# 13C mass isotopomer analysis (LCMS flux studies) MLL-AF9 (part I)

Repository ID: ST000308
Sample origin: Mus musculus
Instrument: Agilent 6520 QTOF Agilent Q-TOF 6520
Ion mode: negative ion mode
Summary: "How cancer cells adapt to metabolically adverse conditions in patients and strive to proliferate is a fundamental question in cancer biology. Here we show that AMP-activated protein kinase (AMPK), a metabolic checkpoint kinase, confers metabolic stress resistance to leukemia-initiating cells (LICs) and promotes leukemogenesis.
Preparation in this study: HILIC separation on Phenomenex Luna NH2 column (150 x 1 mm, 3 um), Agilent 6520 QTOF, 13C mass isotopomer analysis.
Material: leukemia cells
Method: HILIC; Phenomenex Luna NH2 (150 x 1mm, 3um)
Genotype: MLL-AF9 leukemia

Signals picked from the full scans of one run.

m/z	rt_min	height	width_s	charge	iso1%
636.245	19.64	1.2e3	85	-	-
288.065	19.64	1.2e3	19	-	-
331.103	19.66	2.2e3	20	-	-
329.090	19.66	1.5e3	23	-	-
331.100	19.67	2.4e3	13	-	-
521.980	19.74	2.0e3	11	1	26
307.078	19.79	2.1e3	43	-	-
249.033	19.82	2.9e3	13	-	-
197.806	19.84	1.8e3	156	-	-
210.931	19.87	2.5e3	132	-	-
235.180	19.87	1.4e3	61	-	-
331.098	19.89	2.2e3	12	-	-
488.270	19.89	1.6e3	41	-	-
274.051	19.92	2.4e3	56	-	-
388.132	19.92	1.8e3	29	-	-
207.068	19.94	1.8e3	77	-	-
517.270	19.96	1.3e3	31	-	-
670.223	20.02	1.5e3	67	-	-
195.811	20.04	1.3e3	35	-	-
311.911	20.09	2.2e3	56	-	-
173.954	20.11	1.7e3	13	-	-
423.093	20.11	1.3e3	30	-	-
275.934	20.14	1.5e3	111	-	-
336.897	20.17	4.0e3	74	-	-
501.265	20.21	1.9e3	87	-	-
307.080	20.22	1.6e3	13	-	-
325.030	20.27	1.8e3	23	-	-
233.923	20.29	1.4e3	22	-	-
255.231	20.31	2.2e3	80	-	-
234.922	20.31	1.6e3	90	-	-
379.906	20.36	1.7e3	10	-	-
517.268	20.36	1.3e3	87	-	-
146.864	20.39	2.9e3	12	-	-
331.098	20.39	2.0e3	10	1	36
261.056	20.39	1.3e3	66	-	-
636.244	20.41	1.3e3	51	-	-
331.102	20.42	2.0e3	85	1	36
307.078	20.42	2.0e3	91	-	-
345.086	20.44	2.4e3	9	-	-
128.892	20.46	1.6e3	19	-	-
248.043	20.46	1.3e3	28	-	-
345.089	20.49	2.7e3	103	-	-
488.269	20.49	1.2e3	69	-	-
214.913	20.51	2.3e3	76	-	-
330.080	20.51	1.3e3	66	-	-
381.907	20.52	1.4e3	6	-	-
174.955	20.57	2.3e3	40	-	-
195.031	20.61	1.2e3	128	-	-
318.890	20.62	1.3e3	11	-	-
670.221	20.67	1.3e3	35	-	-
207.066	20.71	1.4e3	9	-	-
503.273	20.72	2.1e3	114	-	-
119.033	20.72	1.9e3	5	-	-
325.030	20.74	1.7e3	43	-	-
234.922	20.74	1.6e3	16	-	-
529.283	20.77	1.5e3	16	-	-
388.130	20.79	1.8e3	106	-	-
128.894	20.79	1.3e3	22	-	-
513.294	20.82	1.9e3	69	-	-
234.925	20.82	1.5e3	7	-	-
195.809	20.82	1.3e3	37	-	-
503.276	20.84	1.8e3	7	-	-
174.953	20.87	2.2e3	11	-	-
134.893	20.99	2.0e3	105	-	-
207.069	21.02	1.6e3	5	-	-
444.237	21.02	1.5e3	40	-	-
207.066	21.09	1.4e3	13	-	-
381.906	21.09	1.3e3	35	-	-
338.896	21.11	1.3e3	14	-	-
234.924	21.16	1.6e3	6	-	-
329.091	21.16	1.4e3	46	-	-
325.029	21.17	1.7e3	38	-	-
274.050	21.24	2.1e3	73	1	25
283.263	21.24	1.7e3	75	-	-
423.092	21.24	1.5e3	71	-	-
333.915	21.34	1.5e3	83	-	-
146.865	21.36	3.8e3	120	-	-
444.240	21.39	1.3e3	16	-	-
119.034	21.42	2.5e3	122	-	-
174.955	21.42	2.4e3	75	-	-
195.808	21.42	1.4e3	28	-	-
207.068	21.44	1.7e3	27	-	-
313.907	21.47	2.8e3	120	-	-
248.971	21.52	2.7e3	46	-	-
331.101	21.57	1.5e3	8	-	-
233.924	21.59	1.7e3	69	-	-
670.222	21.62	1.3e3	71	-	-
128.892	21.66	1.8e3	102	-	-
515.280	21.66	1.3e3	66	-	-
434.891	21.71	2.0e3	124	-	-
196.902	21.71	1.8e3	71	-	-
489.274	21.76	1.5e3	54	-	-
333.915	21.76	1.4e3	60	-	-
277.930	21.79	1.6e3	80	-	-
472.248	21.79	1.3e3	47	-	-
283.261	21.82	1.4e3	23	-	-
362.893	21.84	1.5e3	86	-	-
307.076	21.84	1.5e3	20	-	-
271.156	21.84	1.3e3	58	-	-
249.036	21.86	2.2e3	73	-	-
